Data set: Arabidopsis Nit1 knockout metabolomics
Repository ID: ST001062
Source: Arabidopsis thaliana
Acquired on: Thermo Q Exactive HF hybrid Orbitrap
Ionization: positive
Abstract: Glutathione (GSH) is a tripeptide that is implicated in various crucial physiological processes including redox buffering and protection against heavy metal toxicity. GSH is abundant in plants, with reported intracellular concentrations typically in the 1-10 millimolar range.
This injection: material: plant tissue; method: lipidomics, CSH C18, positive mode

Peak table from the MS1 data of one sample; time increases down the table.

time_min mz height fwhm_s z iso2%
7.23 909.5287 7.4e5 9 - -
7.23 652.6251 6.6e5 3 - -
7.23 865.5484 6.0e5 6 - -
7.23 160.0759 5.8e5 3 - -
7.25 872.4479 1.2e6 3 - -
7.25 904.9460 9.4e5 4 - -
7.25 841.9130 8.3e5 5 - -
7.26 812.5600 1.1e6 4 1 -
7.26 864.5568 1.0e6 4 - -
7.26 878.6756 9.3e5 4 - -
7.27 218.1471 5.1e6 5 - -
7.27 872.6564 4.2e6 5 1 -
7.27 895.5618 2.1e6 7 - -
7.27 903.8789 1.5e6 4 - -
7.27 870.5649 1.4e6 5 - -
7.27 856.5501 2.0e6 4 1 -
7.27 840.9710 1.6e6 4 - -
7.27 784.5486 1.3e6 6 1 -
7.27 851.5987 9.0e5 5 - -
7.27 871.1309 7.4e5 5 - -
7.30 163.1331 1.9e6 73 - -
7.30 828.6918 1.9e6 3 1 -
7.30 850.5991 1.7e6 5 - -
7.30 978.7533 9.6e5 3 - -
7.30 998.7449 6.2e5 3 - -
7.30 593.2769 8.0e5 4 - -
7.30 910.5308 7.8e5 1 - -
7.30 840.9620 7.3e5 4 - -
7.30 896.5640 6.1e5 4 - -
7.31 214.1012 1.1e6 6 - -
7.32 425.8020 2.5e6 5 2 -
7.32 868.6456 1.1e6 4 1 -
7.32 704.6172 1.1e6 5 1 -
7.32 816.7242 6.9e5 3 - -
7.32 882.6441 2.4e6 3 1 19
7.32 747.6812 2.2e6 7 1 23
7.32 620.5771 1.9e6 2 - -
7.32 840.6478 7.9e5 3 1 -
7.32 720.6307 6.0e5 3 1 -
7.32 800.7285 5.8e5 4 - -
7.32 144.1749 5.7e5 34 - -
7.32 424.7942 4.8e5 7 - -
7.35 920.7175 1.1e6 3 1 18
7.35 413.2668 1.1e6 8 1 -
7.35 805.6846 9.7e5 4 - -
7.35 209.0811 8.6e5 4 - -
7.35 898.7358 1.7e6 6 - -
7.35 302.1449 8.4e5 7 - -
7.35 475.4307 5.7e5 4 - -
7.37 764.6359 5.7e5 3 - -
7.38 814.6331 3.4e6 4 1 16
7.38 901.5485 1.6e6 4 1 21
7.38 810.6786 1.6e6 5 1 24
7.38 721.5971 1.2e6 3 1 -
7.38 899.7387 1.1e6 4 - -
7.38 798.6413 1.1e6 7 1 -
7.38 608.5415 9.2e5 4 1 -
7.38 229.1226 8.6e5 3 1 -
7.38 836.6149 8.1e5 3 1 -
7.38 716.6414 6.8e5 4 1 -
7.38 809.6567 5.9e5 3 - -
7.38 623.2513 5.5e5 3 1 -
7.38 627.5513 4.9e5 4 1 -
7.38 595.6516 4.9e5 3 1 -
7.39 214.0804 1.3e6 3 - -
7.40 188.0550 6.2e5 7 - -
7.40 247.1669 5.1e5 8 - -
7.40 710.6669 5.2e6 4 1 13
7.40 859.6439 4.2e6 3 1 16
7.40 765.6178 2.2e6 3 1 20
7.40 214.1021 1.2e6 7 - -
7.40 819.6273 1.2e6 3 1 -
7.40 996.3101 7.3e5 2 1 62
7.40 797.6450 6.6e5 4 - -
7.40 325.2210 5.7e5 7 - -
7.40 842.7026 5.0e5 2 - -
7.42 833.1498 9.5e5 3 - -
7.42 350.2547 6.7e5 8 - -
7.42 902.3203 6.0e5 2 1 84
7.42 817.2181 5.9e5 3 1 80
7.42 397.3834 3.2e6 4 1 -
7.42 208.0567 1.7e6 3 - -
7.42 859.2523 1.6e6 4 1 59
7.42 208.3068 1.4e6 3 2 -
7.42 208.5563 1.1e6 3 - -
7.42 208.0630 1.1e6 3 - -
7.42 883.2515 1.1e6 4 1 71
7.42 208.3130 9.4e5 3 2 -
7.42 208.5625 5.8e5 4 - -
7.43 304.2118 9.3e5 5 - -
7.43 690.5081 7.9e5 9 - -
7.43 1072.7702 7.5e5 2 - -
7.43 714.5076 6.2e5 6 - -
7.43 688.4916 5.5e5 4 - -
7.44 864.5342 6.4e5 3 - -
7.44 878.6999 5.9e5 4 - -
7.44 395.3680 7.9e5 3 - -
7.45 597.5460 1.7e6 3 1 -
7.46 218.1404 3.6e6 4 - -
7.46 217.8965 3.6e6 4 2 -
